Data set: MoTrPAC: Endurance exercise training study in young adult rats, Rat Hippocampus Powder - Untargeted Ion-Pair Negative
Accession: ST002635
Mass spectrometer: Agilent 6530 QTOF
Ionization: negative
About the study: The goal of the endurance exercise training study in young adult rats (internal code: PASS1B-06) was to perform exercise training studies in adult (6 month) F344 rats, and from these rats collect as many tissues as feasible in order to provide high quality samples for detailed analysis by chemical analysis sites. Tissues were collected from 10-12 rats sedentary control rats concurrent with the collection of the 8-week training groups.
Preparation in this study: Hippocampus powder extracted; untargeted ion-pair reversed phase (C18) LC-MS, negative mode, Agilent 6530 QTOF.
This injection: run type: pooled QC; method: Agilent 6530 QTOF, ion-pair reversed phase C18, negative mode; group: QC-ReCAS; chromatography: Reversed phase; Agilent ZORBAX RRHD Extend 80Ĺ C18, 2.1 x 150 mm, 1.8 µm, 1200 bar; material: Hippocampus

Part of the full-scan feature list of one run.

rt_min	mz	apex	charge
13.77	708.053	1.2e3	-
13.77	909.056	1.1e3	-
13.77	793.520	1.0e3	-
13.77	804.075	1.0e3	-
13.77	776.049	1.0e3	-
13.77	806.053	1.0e3	-
13.77	780.049	1.0e3	-
13.77	696.032	9.9e2	-
13.77	737.068	9.5e2	-
13.77	890.071	8.3e2	-
13.77	313.238	8.3e2	-
13.77	902.083	8.1e2	-
13.77	649.014	8.1e2	-
13.77	939.078	7.8e2	-
13.77	1137.049	7.2e2	-
13.77	969.056	6.1e2	-
13.79	835.567	1.8e3	1
13.79	765.048	1.6e3	1
13.79	847.047	1.3e3	-
13.79	862.054	1.2e3	-
13.79	792.044	1.1e3	-
13.79	402.299	7.6e2	-
13.79	957.081	6.7e2	-
13.79	967.040	6.7e2	-
13.79	982.021	5.6e2	-
13.80	727.035	1.6e3	-
13.80	782.480	1.6e3	-
13.80	829.046	1.5e3	-
13.80	554.005	1.1e3	-
13.80	680.043	9.6e2	-
13.80	1009.064	8.1e2	-
13.80	625.025	7.3e2	-
13.82	231.943	1.8e3	-
13.82	733.028	1.4e3	-
13.82	876.060	1.3e3	-
13.82	740.048	1.2e3	-
13.82	768.050	1.1e3	-
13.82	872.066	1.1e3	-
13.82	885.068	1.1e3	-
13.82	826.057	1.1e3	-
